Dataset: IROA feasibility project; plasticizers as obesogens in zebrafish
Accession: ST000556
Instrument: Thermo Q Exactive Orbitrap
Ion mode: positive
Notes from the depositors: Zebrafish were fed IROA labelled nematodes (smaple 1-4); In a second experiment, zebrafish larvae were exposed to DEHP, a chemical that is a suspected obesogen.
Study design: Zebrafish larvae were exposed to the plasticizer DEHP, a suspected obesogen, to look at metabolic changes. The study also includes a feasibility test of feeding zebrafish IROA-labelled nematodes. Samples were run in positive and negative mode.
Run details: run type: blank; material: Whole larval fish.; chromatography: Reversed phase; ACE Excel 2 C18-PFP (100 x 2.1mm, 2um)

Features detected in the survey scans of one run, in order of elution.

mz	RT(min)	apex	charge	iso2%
153.091	8.78	2.3e5	1	-
125.096	8.78	1.7e5	-	-
97.991	8.78	1.7e5	-	-
216.159	8.78	8.8e4	-	-
101.096	8.78	8.4e4	-	-
309.131	8.78	3.6e4	-	-
89.060	8.78	3.5e5	1	-
130.562	8.78	3.3e5	-	-
146.054	8.78	7.1e4	-	-
108.536	8.78	4.6e4	-	-
119.054	8.78	4.4e4	-	-
208.190	8.79	3.2e5	1	-
142.070	8.79	2.3e5	-	-
230.125	8.79	2.0e5	2	-
121.557	8.79	1.7e5	-	-
201.088	8.79	8.0e4	-	-
130.509	8.79	5.5e4	-	-
240.133	8.79	4.9e4	-	-
233.632	8.79	4.4e4	-	-
234.133	8.79	2.0e5	-	-
168.016	8.79	9.7e4	-	-
155.070	8.79	8.2e4	-	-
142.123	8.79	8.1e4	-	-
130.086	8.79	6.6e4	-	-
247.085	8.79	6.2e4	-	-
226.115	8.79	4.8e4	-	-
145.122	8.79	4.4e4	-	-
194.175	8.80	1.8e5	1	-
167.557	8.80	3.7e4	-	-
277.104	8.80	7.3e4	-	-
140.055	8.80	6.2e4	-	-
255.121	8.80	5.2e4	-	-
110.522	8.81	1.5e5	-	-
83.517	8.82	8.1e4	-	-
217.133	8.82	7.9e4	1	-
341.193	8.82	4.8e4	-	-
329.156	8.84	3.6e5	1	-
324.200	8.84	7.2e4	1	-
345.131	8.84	5.8e4	-	-
183.102	8.84	8.8e4	-	-
205.083	8.84	5.3e4	-	-
165.091	8.84	4.8e4	-	-
82.019	8.84	4.0e4	-	-
313.162	8.85	1.7e5	1	-
230.138	8.85	6.5e4	-	-
235.094	8.85	5.1e4	-	-
212.101	8.85	5.1e4	-	-
296.042	8.85	3.9e4	-	-
285.130	8.86	1.6e5	1	-
197.115	8.86	7.5e4	-	-
152.947	8.86	6.3e4	-	-
175.133	8.86	3.7e4	-	-
251.125	8.87	1.6e5	1	-
211.133	8.87	9.5e4	1	-
83.517	8.87	7.0e4	-	-
246.169	8.87	5.7e4	-	-
266.141	8.87	1.5e5	2	-
270.150	8.87	1.5e5	-	-
262.131	8.87	4.3e4	2	-
202.144	8.88	5.8e4	-	-
336.201	8.88	5.0e4	-	-
111.080	8.88	2.1e5	1	-
125.096	8.88	1.6e5	-	-
325.161	8.88	4.4e4	-	-
184.133	8.88	4.0e4	-	-
146.054	8.88	3.9e4	-	-
193.083	8.88	2.4e5	1	-
89.507	8.88	2.0e5	-	-
153.091	8.88	1.7e5	1	-
188.128	8.88	1.6e5	1	-
216.159	8.88	5.8e4	-	-
295.114	8.89	4.7e4	-	-
341.193	8.89	4.1e4	-	-
245.137	8.89	1.4e5	1	-
90.503	8.89	1.0e5	-	-
102.007	8.89	8.6e4	-	-
171.564	8.90	4.4e4	-	-
220.116	8.90	3.1e5	2	-
227.129	8.90	6.7e4	-	-
215.611	8.90	4.0e4	-	-
255.943	8.90	4.0e4	-	-
221.121	8.90	3.9e4	-	-
227.632	8.91	1.1e5	1	-
240.133	8.91	6.6e4	-	-
223.622	8.91	6.5e4	-	-
216.133	8.91	4.0e4	-	-
345.152	8.91	7.0e4	-	-
179.063	8.92	2.0e5	1	-
70.514	8.92	6.0e4	-	-
297.129	8.92	4.1e4	-	-
89.507	8.92	2.2e5	-	-
182.190	8.92	6.6e4	-	-
341.157	8.92	1.5e5	1	-
91.524	8.92	1.2e5	-	-
269.135	8.93	7.4e4	-	-
234.133	8.93	1.4e5	1	-
73.532	8.93	7.1e4	-	-
293.135	8.93	6.1e4	1	-
266.160	8.93	6.0e4	-	-
91.528	8.93	3.9e4	-	-
287.088	8.94	5.5e4	-	-
201.096	8.94	4.0e4	-	-
167.085	8.94	6.0e4	-	-
90.518	8.94	5.3e4	-	-
363.237	8.94	4.6e4	-	-
253.177	8.95	1.2e5	1	-
90.505	8.95	9.4e4	-	-
102.509	8.95	3.9e4	-	-
195.174	8.95	5.1e4	-	-
177.164	8.95	4.9e4	-	-
90.550	8.96	7.8e4	-	-
90.507	8.96	7.2e4	-	-
331.208	8.96	1.2e5	1	-
309.226	8.97	1.7e5	1	-
365.119	8.97	7.6e4	1	-
102.062	8.97	7.3e4	-	-
343.172	8.97	4.9e4	1	-
70.514	8.97	4.8e4	-	-
285.130	8.97	2.0e5	1	-
326.253	8.97	4.0e4	-	-
82.019	8.98	4.5e4	-	-
111.117	8.98	4.0e4	-	-
153.054	8.98	1.9e5	1	-
265.104	8.98	6.2e4	-	-
90.507	8.98	5.9e4	-	-
129.127	8.99	1.3e5	1	-
83.037	8.99	6.9e4	-	-
267.120	8.99	4.6e4	-	-
82.022	9.00	2.2e5	-	-
363.237	9.01	6.0e4	1	-
102.060	9.02	9.4e4	-	-
327.177	9.02	4.4e4	-	-
221.609	9.02	9.4e4	2	-
345.227	9.02	9.0e4	1	-
225.111	9.02	6.2e4	-	-
83.517	9.03	8.7e4	-	-
70.514	9.03	5.2e4	-	-
89.507	9.03	2.1e5	-	-
207.158	9.04	3.1e5	1	-
229.141	9.04	1.7e5	1	-
224.185	9.04	1.3e5	1	-
141.091	9.04	1.3e5	1	-
91.524	9.04	1.2e5	-	-
387.198	9.04	3.7e4	-	-
327.141	9.04	3.7e4	-	-
329.156	9.05	3.5e5	1	-
77.999	9.06	6.0e4	-	-
380.265	9.07	4.7e4	-	-
90.507	9.07	6.6e4	-	-
253.140	9.07	5.7e4	-	-
102.008	9.07	8.5e4	-	-
73.532	9.08	7.8e4	-	-
218.138	9.08	1.0e5	-	-
201.112	9.08	8.4e4	-	-
177.127	9.08	6.9e4	1	-
343.172	9.08	6.6e4	1	-
223.093	9.08	5.4e4	-	-
90.550	9.09	5.8e4	-	-
102.063	9.09	4.6e4	-	-
91.505	9.09	3.7e4	-	-
183.101	9.10	1.5e5	1	-
90.506	9.10	6.3e4	-	-
239.088	9.10	5.1e4	-	-
73.532	9.11	7.3e4	-	-
207.099	9.11	5.1e4	-	-
90.507	9.11	7.4e4	-	-
399.199	9.11	6.4e4	-	-
83.517	9.12	7.8e4	-	-
363.237	9.12	4.2e4	-	-
89.507	9.13	1.9e5	-	-
82.022	9.13	2.3e5	-	-
73.532	9.13	7.5e4	-	-
114.497	9.13	4.3e4	-	-
99.014	9.14	8.4e4	-	-
237.147	9.14	4.4e4	-	-
102.006	9.14	8.8e4	-	-
272.148	9.14	6.0e4	-	-
255.121	9.14	5.1e4	-	-
202.122	9.14	3.1e5	1	-
91.524	9.14	1.3e5	-	-
277.104	9.14	9.4e4	1	-
70.514	9.14	5.3e4	-	-
223.131	9.14	4.2e4	-	-
83.037	9.15	5.4e4	-	-
329.156	9.16	3.4e5	1	-
90.550	9.16	9.7e4	-	-
113.059	9.16	7.5e4	-	-
89.507	9.17	2.2e5	-	-
102.062	9.17	8.9e4	-	-
82.519	9.17	3.8e4	-	-
70.514	9.17	5.3e4	-	-
387.198	9.17	1.1e5	1	-
269.135	9.18	9.5e4	-	-
207.099	9.18	4.7e4	-	-
291.120	9.18	4.6e4	-	-
337.161	9.18	3.8e4	-	-
167.106	9.18	4.5e4	-	-
90.548	9.19	1.0e5	-	-
83.038	9.19	7.4e4	-	-
89.507	9.19	2.1e5	-	-
